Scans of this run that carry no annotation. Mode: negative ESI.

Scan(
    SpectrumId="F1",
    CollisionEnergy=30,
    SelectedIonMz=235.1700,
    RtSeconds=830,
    mzs=np.array([53.9480, 110.0907, 119.9554, 134.8927, 235.1701]),
    intensities=np.array([1, 1, 1, 1, 100])
)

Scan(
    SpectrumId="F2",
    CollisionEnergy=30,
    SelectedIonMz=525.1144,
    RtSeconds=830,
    mzs=np.array([61.9868, 78.9574, 96.9680, 152.9946, 153.9980, 171.0054, 283.2647, 347.0114, 437.2680, 438.2717]),
    intensities=np.array([2, 18, 1, 100, 4, 4, 1, 2, 10, 4])
)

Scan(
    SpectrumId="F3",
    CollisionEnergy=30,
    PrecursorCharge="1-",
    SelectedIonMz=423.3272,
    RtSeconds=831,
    mzs=np.array([61.9865, 78.9572, 94.9788, 105.0254, 142.1326, 152.9947, 190.8129, 205.1591, 206.1618, 255.2334, 268.8735, 323.2054, 341.2156, 423.3276]),
    intensities=np.array([5, 1, 5, 1, 1, 11, 1, 29, 1, 8, 1, 5, 1, 100])
)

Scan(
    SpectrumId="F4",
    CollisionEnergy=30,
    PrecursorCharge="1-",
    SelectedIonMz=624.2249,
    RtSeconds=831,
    mzs=np.array([78.9574, 114.9475, 115.9189, 116.9267, 141.9588, 150.9789, 152.9945, 178.8826, 179.8914, 180.8994, 181.9066, 192.0056, 196.8941, 197.8944, 218.9163, 235.9181, 236.9261, 277.9539, 283.2653, 339.3256, 437.2668, 463.1582, 478.2933, 503.1870, 520.1902, 544.2151, 577.1811, 578.1916]),
    intensities=np.array([24, 3, 9, 7, 23, 6, 63, 4, 13, 13, 2, 3, 100, 5, 2, 10, 7, 4, 13, 2, 2, 2, 2, 13, 12, 3, 2, 2])
)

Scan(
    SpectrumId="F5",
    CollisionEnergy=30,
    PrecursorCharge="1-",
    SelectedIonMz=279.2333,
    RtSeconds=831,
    mzs=np.array([53.9216, 59.0118, 74.9787, 113.0954, 121.0278, 232.9243, 279.2331]),
    intensities=np.array([1, 2, 1, 7, 2, 9, 100])
)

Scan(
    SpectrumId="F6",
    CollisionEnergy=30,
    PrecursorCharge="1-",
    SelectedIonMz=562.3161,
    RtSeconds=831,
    mzs=np.array([70.0462, 78.9573, 80.9152, 82.9521, 115.0386, 152.9946, 176.8915, 188.0757, 224.0689, 242.0786, 255.2349, 274.9656, 277.2177, 278.2199, 283.2663, 284.2687, 333.2798, 383.1212, 384.1213, 385.1196, 502.2957]),
    intensities=np.array([1, 2, 2, 7, 2, 9, 1, 1, 15, 2, 2, 2, 100, 9, 1, 2, 3, 34, 27, 7, 6])
)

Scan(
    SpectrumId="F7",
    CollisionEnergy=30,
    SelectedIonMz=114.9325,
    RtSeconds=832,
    mzs=np.array([59.0120, 66.0330, 70.0282, 71.0120, 71.0487, 72.0437, 74.0229, 88.0393, 97.9298, 98.0233, 99.9242, 114.9326]),
    intensities=np.array([2, 3, 1, 4, 7, 2, 2, 1, 21, 4, 76, 100])
)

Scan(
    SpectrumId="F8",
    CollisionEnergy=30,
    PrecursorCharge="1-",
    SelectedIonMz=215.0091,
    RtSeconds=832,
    mzs=np.array([59.0120, 82.8931, 121.9165, 144.0075, 153.1284, 171.1016, 197.8561, 215.0093]),
    intensities=np.array([1, 1, 1, 1, 1, 1, 1, 100])
)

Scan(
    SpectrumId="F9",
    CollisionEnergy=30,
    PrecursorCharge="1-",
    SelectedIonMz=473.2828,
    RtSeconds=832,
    mzs=np.array([61.9868, 473.2831]),
    intensities=np.array([1, 100])
)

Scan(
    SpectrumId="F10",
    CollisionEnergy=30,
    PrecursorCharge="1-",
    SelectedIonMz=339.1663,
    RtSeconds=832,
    mzs=np.array([163.1117, 235.0829, 275.1511, 276.1518, 293.1277, 293.1615, 294.1631]),
    intensities=np.array([19, 9, 32, 4, 2, 100, 13])
)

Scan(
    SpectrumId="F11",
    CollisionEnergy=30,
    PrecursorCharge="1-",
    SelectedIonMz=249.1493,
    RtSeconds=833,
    mzs=np.array([55.9244, 65.9194, 66.0212, 112.9837, 185.2251, 249.1497]),
    intensities=np.array([2, 3, 2, 4, 3, 100])
)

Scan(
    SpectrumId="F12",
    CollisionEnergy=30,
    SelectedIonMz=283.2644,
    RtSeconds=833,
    mzs=np.array([130.1744, 216.1291, 283.2645]),
    intensities=np.array([1, 1, 100])
)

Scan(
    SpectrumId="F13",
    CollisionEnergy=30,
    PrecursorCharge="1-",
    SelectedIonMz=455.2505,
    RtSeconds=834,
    mzs=np.array([391.2346, 392.2365, 409.2453, 410.2476]),
    intensities=np.array([100, 16, 69, 8])
)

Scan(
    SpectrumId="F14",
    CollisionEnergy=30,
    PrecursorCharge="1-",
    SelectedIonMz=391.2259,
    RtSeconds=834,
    mzs=np.array([136.0056, 152.9945, 255.2330, 256.2364]),
    intensities=np.array([1, 13, 100, 9])
)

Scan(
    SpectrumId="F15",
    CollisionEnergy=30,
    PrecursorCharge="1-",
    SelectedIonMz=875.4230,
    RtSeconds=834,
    mzs=np.array([116.9269, 279.2336, 303.2325, 473.2832, 474.2870]),
    intensities=np.array([2, 1, 2, 100, 12])
)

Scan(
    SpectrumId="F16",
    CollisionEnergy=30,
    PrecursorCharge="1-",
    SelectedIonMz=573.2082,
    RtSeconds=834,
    mzs=np.array([61.9867, 78.9571, 152.9935, 157.0855, 183.2208, 284.2634, 298.3310, 305.0862, 306.0868, 367.0421, 368.0486, 391.2355, 392.2381, 393.2332, 394.2350, 471.2667, 509.7154, 515.4895, 536.7151, 569.3234, 573.2087]),
    intensities=np.array([2, 1, 1, 1, 1, 1, 1, 6, 1, 1, 11, 1, 1, 3, 2, 3, 1, 1, 1, 1, 100])
)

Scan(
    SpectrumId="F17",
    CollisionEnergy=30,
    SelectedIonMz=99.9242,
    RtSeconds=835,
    mzs=np.array([57.0330, 59.0122, 71.0122, 73.0278, 99.9242]),
    intensities=np.array([4, 2, 2, 3, 100])
)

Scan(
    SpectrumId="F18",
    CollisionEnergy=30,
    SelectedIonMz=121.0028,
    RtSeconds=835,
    mzs=np.array([61.9867, 65.9969, 66.0330, 93.0079, 93.0330, 94.0282, 121.0033]),
    intensities=np.array([4, 100, 3, 3, 11, 45, 41])
)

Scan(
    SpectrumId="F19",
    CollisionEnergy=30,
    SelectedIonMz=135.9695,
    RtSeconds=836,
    mzs=np.array([65.0127, 65.9967, 80.9633, 92.0237, 92.0487, 93.0330, 99.9241, 100.9240, 105.9588, 108.0441, 109.0028, 109.9405, 135.9697]),
    intensities=np.array([3, 9, 8, 29, 3, 47, 16, 2, 2, 3, 69, 8, 100])
)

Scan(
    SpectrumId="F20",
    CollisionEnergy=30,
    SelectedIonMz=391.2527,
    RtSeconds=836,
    mzs=np.array([51.9411, 94.9791, 102.0598, 113.0701, 136.0064, 152.9950, 170.8414, 188.2260, 255.2331, 256.2360, 282.7670, 327.2349]),
    intensities=np.array([2, 2, 2, 2, 3, 19, 2, 2, 100, 12, 2, 2])
)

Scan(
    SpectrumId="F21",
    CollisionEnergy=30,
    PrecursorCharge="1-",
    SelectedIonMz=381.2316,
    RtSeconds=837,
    mzs=np.array([76.9303, 96.9585, 195.9396, 261.9809, 277.1483, 334.2303, 335.2275, 381.2322]),
    intensities=np.array([1, 6, 1, 1, 1, 1, 1, 100])
)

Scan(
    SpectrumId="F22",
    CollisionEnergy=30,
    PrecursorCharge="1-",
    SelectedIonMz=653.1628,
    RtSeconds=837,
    mzs=np.array([68.9630, 78.9571, 93.9415, 101.0226, 143.0691, 148.1250, 152.9944, 200.1649, 283.2643, 388.9165, 388.9681, 389.9684, 503.0569, 504.0555]),
    intensities=np.array([1, 2, 1, 2, 1, 1, 3, 1, 2, 2, 100, 13, 22, 2])
)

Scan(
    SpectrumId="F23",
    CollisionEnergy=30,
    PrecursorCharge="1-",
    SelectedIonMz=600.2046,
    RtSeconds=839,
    mzs=np.array([61.9865, 67.9524, 78.9574, 114.9475, 115.9192, 116.9271, 117.9267, 141.9589, 152.9946, 179.8918, 180.8996, 181.9081, 196.8938, 205.9306, 220.8072, 222.9336, 223.9424, 235.9190, 236.9254, 241.0125, 279.9691, 283.2649, 284.2693, 303.2334, 315.0497, 419.2561, 421.0500, 518.9027]),
    intensities=np.array([9, 2, 32, 3, 3, 15, 2, 23, 100, 21, 4, 2, 32, 8, 2, 7, 2, 9, 3, 12, 8, 21, 8, 21, 7, 2, 2, 2])
)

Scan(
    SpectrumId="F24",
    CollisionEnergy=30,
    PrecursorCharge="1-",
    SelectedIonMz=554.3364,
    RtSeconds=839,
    mzs=np.array([54.9282, 54.9304, 61.9869, 70.1041, 78.9574, 116.9269, 152.9952, 168.0426, 224.0698, 254.1722, 255.2335, 269.2486, 283.2669, 405.2821, 493.3525, 494.3631, 495.3660]),
    intensities=np.array([1, 2, 100, 1, 2, 1, 2, 6, 1, 1, 6, 15, 1, 4, 1, 61, 9])
)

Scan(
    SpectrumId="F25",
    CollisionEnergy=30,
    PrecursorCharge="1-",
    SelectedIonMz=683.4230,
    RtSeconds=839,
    mzs=np.array([78.9574, 101.0225, 152.9941, 210.9216, 269.2495, 283.2644, 391.2343, 464.9037, 505.3217, 506.3224]),
    intensities=np.array([1, 5, 4, 1, 2, 1, 2, 1, 100, 17])
)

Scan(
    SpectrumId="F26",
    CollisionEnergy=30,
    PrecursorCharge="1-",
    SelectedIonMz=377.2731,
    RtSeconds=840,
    mzs=np.array([53.9393, 126.0244, 180.2328, 331.2699]),
    intensities=np.array([74, 88, 80, 100])
)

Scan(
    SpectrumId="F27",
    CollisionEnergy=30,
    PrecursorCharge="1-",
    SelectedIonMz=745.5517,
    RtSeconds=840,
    mzs=np.array([78.9575, 168.0420, 169.0457, 255.2328, 279.2327, 280.2367, 281.2479, 283.2666, 685.5303, 686.5336]),
    intensities=np.array([31, 100, 2, 4, 8, 2, 2, 1, 100, 22])
)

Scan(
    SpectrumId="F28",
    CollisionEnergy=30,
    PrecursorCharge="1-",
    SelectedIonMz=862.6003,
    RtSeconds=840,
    mzs=np.array([61.9864, 78.9574, 107.0850, 152.9945, 168.0422, 171.1003, 193.1223, 195.7746, 198.1804, 224.0697, 229.1961, 255.2333, 279.2342, 281.2491, 283.2429, 283.2709, 284.2727, 293.2127, 303.2326, 311.2231, 312.2266, 327.2332, 328.2366, 474.3361, 492.3466, 493.3522, 508.3389, 802.5534]),
    intensities=np.array([12, 12, 4, 6, 7, 4, 3, 4, 4, 4, 18, 6, 5, 4, 56, 60, 4, 19, 4, 90, 6, 100, 15, 18, 51, 4, 5, 4])
)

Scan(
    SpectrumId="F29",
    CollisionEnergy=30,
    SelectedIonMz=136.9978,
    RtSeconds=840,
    mzs=np.array([65.9969, 80.9636, 93.0330, 94.0281, 99.9244, 109.0028, 110.0060, 136.9973]),
    intensities=np.array([14, 4, 72, 5, 11, 100, 5, 4])
)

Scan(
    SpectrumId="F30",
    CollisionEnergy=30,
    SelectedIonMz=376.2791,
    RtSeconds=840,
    mzs=np.array([58.9609, 63.4550, 63.5879, 63.8659, 69.2568, 71.4156, 73.9613, 77.2210, 324.3466]),
    intensities=np.array([85, 80, 75, 80, 100, 84, 80, 94, 99])
)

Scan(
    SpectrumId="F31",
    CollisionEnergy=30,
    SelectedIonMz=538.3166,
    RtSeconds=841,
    mzs=np.array([78.9571, 152.9945, 168.0417, 224.0688, 242.0787, 253.2174, 254.2207, 274.8812, 388.9686, 433.2635, 434.2649, 435.2629, 478.2938]),
    intensities=np.array([2, 8, 2, 10, 3, 100, 9, 7, 5, 27, 19, 4, 9])
)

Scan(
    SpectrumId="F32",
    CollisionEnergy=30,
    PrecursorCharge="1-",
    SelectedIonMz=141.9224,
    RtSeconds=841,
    mzs=np.array([55.8672, 66.2098, 91.4772, 92.6741, 95.9986]),
    intensities=np.array([21, 22, 24, 100, 23])
)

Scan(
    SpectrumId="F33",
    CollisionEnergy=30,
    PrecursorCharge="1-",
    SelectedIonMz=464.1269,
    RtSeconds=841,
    mzs=np.array([61.9868, 64.9818, 104.0773, 113.9785, 117.9632, 169.1120, 196.0371]),
    intensities=np.array([100, 1, 1, 1, 1, 2, 2])
)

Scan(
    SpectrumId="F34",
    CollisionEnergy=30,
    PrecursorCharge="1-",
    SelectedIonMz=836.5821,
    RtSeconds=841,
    mzs=np.array([123.0794, 134.1255, 158.8927, 173.9860, 180.9446, 351.7755, 502.4064, 750.8956]),
    intensities=np.array([93, 86, 82, 78, 79, 75, 80, 100])
)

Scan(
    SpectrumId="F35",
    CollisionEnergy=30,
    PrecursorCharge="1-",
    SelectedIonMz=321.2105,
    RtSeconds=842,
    mzs=np.array([53.9335, 55.5997, 59.3045, 60.8454, 73.8494, 75.6441, 92.6740, 126.5610, 161.2789, 164.5854, 194.6859]),
    intensities=np.array([97, 86, 77, 74, 73, 84, 95, 87, 80, 100, 94])
)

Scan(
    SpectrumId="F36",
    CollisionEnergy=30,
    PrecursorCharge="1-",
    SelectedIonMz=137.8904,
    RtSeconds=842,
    mzs=np.array([53.6060, 59.1682, 78.1432, 92.6695, 92.6756, 118.8759]),
    intensities=np.array([26, 26, 32, 70, 100, 34])
)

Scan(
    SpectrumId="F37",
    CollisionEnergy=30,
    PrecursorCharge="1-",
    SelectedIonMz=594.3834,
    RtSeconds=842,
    mzs=np.array([152.8900, 175.1949, 194.8571, 252.2888, 304.6714, 307.8488]),
    intensities=np.array([74, 83, 94, 75, 81, 100])
)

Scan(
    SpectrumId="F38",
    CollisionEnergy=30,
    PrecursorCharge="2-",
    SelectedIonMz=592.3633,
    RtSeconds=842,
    mzs=np.array([307.3398, 312.4088, 618.7267, 779.6580]),
    intensities=np.array([88, 85, 89, 100])
)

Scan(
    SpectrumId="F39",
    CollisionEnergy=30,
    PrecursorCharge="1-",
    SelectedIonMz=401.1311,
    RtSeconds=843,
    mzs=np.array([60.9405, 106.9261, 113.9824, 293.0579, 352.6590]),
    intensities=np.array([65, 62, 100, 84, 85])
)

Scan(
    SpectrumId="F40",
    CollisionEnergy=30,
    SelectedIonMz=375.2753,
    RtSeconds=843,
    mzs=np.array([50.4061, 53.5388, 59.9529, 99.9981, 177.7713, 203.3010]),
    intensities=np.array([61, 66, 65, 77, 75, 100])
)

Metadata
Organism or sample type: Mus musculus
MS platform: Thermo Q Exactive Orbitrap
Preparation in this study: 20 mg kidney homogenized in cold methanol with 2-chlorophenylalanine, filtered; HSS T3 reversed-phase UPLC, Q Exactive Orbitrap, positive and negative modes.
Sample: time: day 21 after surgery; strain: C57BL/6; method: negative mode; material: kidney; treatment: unilateral ischemia-reperfusion (UIR)
Study: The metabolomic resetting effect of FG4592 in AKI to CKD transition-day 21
